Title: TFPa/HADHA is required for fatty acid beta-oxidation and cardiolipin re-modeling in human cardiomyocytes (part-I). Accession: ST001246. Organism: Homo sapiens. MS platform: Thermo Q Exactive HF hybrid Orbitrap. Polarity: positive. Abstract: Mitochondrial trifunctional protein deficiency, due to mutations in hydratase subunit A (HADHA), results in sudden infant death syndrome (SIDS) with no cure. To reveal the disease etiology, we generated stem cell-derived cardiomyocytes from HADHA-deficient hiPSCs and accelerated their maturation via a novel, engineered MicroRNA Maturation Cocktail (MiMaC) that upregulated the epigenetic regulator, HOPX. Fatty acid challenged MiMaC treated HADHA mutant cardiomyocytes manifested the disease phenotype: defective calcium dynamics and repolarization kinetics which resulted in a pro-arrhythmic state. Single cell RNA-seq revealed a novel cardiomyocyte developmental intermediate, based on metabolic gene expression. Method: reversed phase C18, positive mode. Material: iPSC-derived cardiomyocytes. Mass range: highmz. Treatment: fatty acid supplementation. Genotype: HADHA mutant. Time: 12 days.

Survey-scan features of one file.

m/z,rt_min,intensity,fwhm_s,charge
1360.7135,2.45,3.9e5,2,-
1362.7195,2.45,1.4e5,2,1
1346.6967,2.45,6.1e4,2,1
1273.6086,2.46,4.4e5,2,1
1931.8915,2.46,4.0e5,2,1
1296.0914,2.46,2.3e5,2,1
1374.7288,2.46,1.5e5,2,1
1291.1373,2.46,1.3e5,1,1
1954.9666,2.46,1.2e5,2,1
1304.6505,2.46,1.0e5,2,2
1319.1666,2.46,7.9e4,2,1
1932.3930,2.46,7.6e4,2,1
1353.5491,2.46,6.6e4,2,1
1293.1130,2.46,5.5e4,2,1
1332.6693,2.46,4.7e4,2,1
1307.1274,2.46,1.6e5,2,2
1613.7403,2.46,1.3e5,2,2
1625.2775,2.46,8.0e4,2,2
1311.5642,2.46,5.6e4,2,1
1361.7166,2.47,3.3e5,2,-
1317.6459,2.47,4.6e4,2,-
1256.9074,3.40,4.5e4,2,1
1212.8809,3.42,4.7e4,2,1
1263.6017,3.57,1.9e5,2,1
1633.9972,3.84,9.7e4,2,1
1612.0152,3.84,7.3e4,2,1
1658.9973,3.84,4.7e4,2,-
1655.9798,3.85,8.6e4,2,1
1221.7123,3.85,5.0e4,2,-
1215.6997,3.85,4.8e4,2,1
1585.9955,3.90,6.1e4,2,1
1607.9773,3.90,5.5e4,2,1
1564.0136,3.90,4.8e4,2,1
1247.7290,3.94,1.1e5,2,1
1329.6026,3.94,7.2e4,3,1
1271.6440,3.94,1.8e5,3,1
1214.1863,3.94,7.8e4,2,1
1207.6692,3.94,1.1e5,3,1
1202.6942,3.94,4.5e4,2,2
1540.8433,4.02,5.4e4,3,1
1518.8602,4.03,8.3e4,3,1
1247.7336,4.03,4.9e4,2,-
1255.6457,4.03,3.2e5,4,1
1313.6049,4.03,8.2e4,2,1
1282.6685,4.03,4.8e4,4,1
1317.6338,4.03,4.4e4,4,1
1249.6282,4.03,7.6e4,4,1
1620.4480,4.03,5.9e4,3,1
1228.6122,4.03,4.5e4,2,-
1200.6961,4.03,1.2e5,4,1
1295.6580,4.03,6.4e4,4,1
1256.1473,4.03,5.5e4,4,1
1618.9411,4.03,5.0e4,4,2
1582.2593,4.03,4.9e4,2,1
1763.0532,4.04,2.8e5,2,2
1226.6669,4.04,1.2e5,3,2
1771.5367,4.04,1.0e5,2,2
1213.6559,4.04,8.7e4,3,1
1967.1697,4.04,8.4e4,2,-
1259.6563,4.04,8.4e4,4,1
1567.9376,4.04,8.2e4,2,-
1575.2672,4.04,7.7e4,2,1
1265.6726,4.04,7.5e4,4,1
1582.5901,4.04,6.4e4,2,3
1595.9412,4.04,6.3e4,3,2
1814.0089,4.04,6.2e4,2,1
1974.4954,4.04,6.0e4,2,1
1972.2140,4.04,5.8e4,2,1
1814.5230,4.04,5.8e4,2,2
1575.9451,4.04,5.5e4,2,-
1223.6554,4.04,5.3e4,3,2
1790.0089,4.04,5.2e4,2,-
1574.4587,4.04,4.9e4,3,2
1791.5119,4.04,4.8e4,2,-
1752.0629,4.04,3.6e5,2,2
1774.0439,4.04,1.8e5,3,2
1207.6397,4.04,1.4e5,3,1
1945.1887,4.04,9.3e4,2,-
1960.1766,4.04,8.0e4,2,1
1952.8460,4.04,7.5e4,2,1
1206.6333,4.04,7.3e4,3,-
1959.8411,4.04,7.3e4,2,1
1959.5041,4.04,6.9e4,2,-
1782.0274,4.04,6.9e4,2,2
1760.0483,4.04,6.3e4,2,2
1966.8353,4.04,6.2e4,2,-
1229.6161,4.04,6.1e4,3,-
1779.0179,4.04,6.0e4,2,2
1240.8277,4.04,5.9e4,3,-
1750.5653,4.04,5.3e4,2,-
1584.9543,4.04,5.3e4,3,2
1568.2735,4.04,5.2e4,2,-
1982.1610,4.04,5.2e4,2,-
1958.1932,4.04,4.6e4,3,-
1581.9279,4.04,4.5e4,3,-
1994.2124,4.04,4.5e4,3,1
1731.5823,4.05,1.1e5,2,1
1750.0659,4.05,7.7e4,2,1
1730.0847,4.05,7.0e4,2,2
1952.5127,4.05,9.0e4,2,1
1952.1757,4.05,7.4e4,2,1
1944.8502,4.05,7.1e4,2,1
1938.1958,4.05,4.6e4,2,-
1741.0738,4.05,2.0e5,2,2
1534.9530,4.05,1.4e5,3,2
1731.0850,4.05,1.3e5,2,1
1597.9639,4.05,1.1e5,3,1
1776.5454,4.05,8.5e4,2,1
1749.5577,4.05,7.7e4,2,-
1771.0366,4.05,7.6e4,3,-
1619.9488,4.05,7.6e4,4,-
1598.4664,4.05,7.1e4,3,1
1494.0526,4.05,6.9e4,2,1
1960.5111,4.05,6.7e4,2,-
1791.0105,4.05,6.3e4,3,1
1587.4663,4.05,6.3e4,3,1
1959.1762,4.05,6.2e4,2,-
1790.5111,4.05,6.0e4,2,-
1872.7278,4.05,5.7e4,2,2
1769.0299,4.05,5.7e4,2,-
1575.5990,4.05,5.7e4,2,-
1209.6423,4.05,5.2e4,3,-
1605.9419,4.05,5.1e4,3,-
1241.8313,4.05,4.9e4,3,-
1616.9365,4.05,4.7e4,3,-
1358.3716,4.05,4.5e4,3,-
1228.6015,4.05,4.4e4,2,-
1967.8311,4.05,4.4e4,2,-
1738.5886,4.05,4.4e4,2,2
1350.0811,4.06,1.3e5,2,1
1512.9723,4.06,1.1e5,2,2
1564.9344,4.06,8.0e4,3,1
1850.2390,4.06,8.0e4,2,1
1974.2350,4.06,5.2e4,3,-
1594.4308,4.06,5.1e4,3,2
1563.9326,4.06,4.9e4,3,-
1583.9419,4.06,4.7e4,3,-
1861.7383,4.06,4.4e4,2,1
1286.3791,4.06,4.4e4,2,-
1828.2560,4.06,4.4e4,1,1
1518.0527,4.06,1.9e5,2,1
1523.9614,4.06,1.2e5,3,2
1996.2310,4.06,1.1e5,3,1
1274.3852,4.06,7.0e4,2,1
1238.9121,4.06,5.4e4,3,-
1274.8845,4.06,4.8e4,2,-
1285.8782,4.06,7.7e4,2,-
1531.9473,4.06,4.9e4,2,2
1872.2219,4.06,4.6e4,2,1
1564.4326,4.07,7.5e4,3,1
1377.0435,4.07,6.0e4,2,1
1239.4134,4.07,8.2e4,3,2
1284.8747,4.07,7.4e4,2,2
1540.0339,4.07,5.6e4,2,1
1595.4343,4.07,5.6e4,3,-
1216.9024,4.12,7.5e4,4,2
1223.7019,4.12,4.6e4,2,-
1268.4379,4.13,4.7e4,4,2
1201.7209,4.14,9.0e4,3,1
1245.7742,4.14,5.1e4,3,1
1267.7544,4.15,2.0e5,2,1
1424.0946,4.15,7.1e4,2,1
1578.0379,4.15,4.6e4,2,1
1695.9831,4.15,4.4e4,4,1
1601.0102,4.15,9.1e4,3,1
1542.0510,4.15,3.7e5,2,1
1470.0597,4.15,1.1e5,2,1
1609.9853,4.15,8.9e4,3,1
1588.0081,4.15,8.7e4,2,1
1492.0341,4.15,7.6e4,2,1
1641.0320,4.15,6.9e4,3,-
1401.0412,4.15,6.6e4,2,1
1536.0338,4.15,5.7e4,2,1
1674.0070,4.15,5.4e4,3,1
1531.0321,4.15,5.0e4,2,-
1429.0800,4.15,4.8e4,2,1
1446.9985,4.15,4.5e4,2,1
1520.0796,4.15,5.7e5,2,1
1379.0634,4.15,1.8e5,2,1
1566.0302,4.15,9.7e4,2,1
1402.1247,4.15,8.9e4,2,1
1498.0948,4.15,8.8e4,2,1
1654.9959,4.15,5.6e4,2,1
1542.5452,4.15,5.3e4,2,1
1494.0527,4.15,5.2e4,3,-
1407.0279,4.16,6.7e4,2,1
1497.0153,4.16,3.1e5,2,-
1617.0505,4.16,2.5e5,2,-
1498.0002,4.16,2.5e5,2,1
1638.0253,4.16,2.2e5,2,-
1518.9971,4.16,2.1e5,2,-
1475.0327,4.16,2.0e5,2,1
1661.0111,4.16,2.0e5,2,1
1356.0088,4.16,1.2e5,2,1
1595.0554,4.16,9.6e4,2,-
1569.9995,4.16,7.5e4,2,-
1572.0193,4.16,5.1e4,3,-
1666.0404,4.16,5.1e4,3,-
1653.9923,4.17,6.1e4,2,-
1616.0459,4.17,2.8e5,2,-
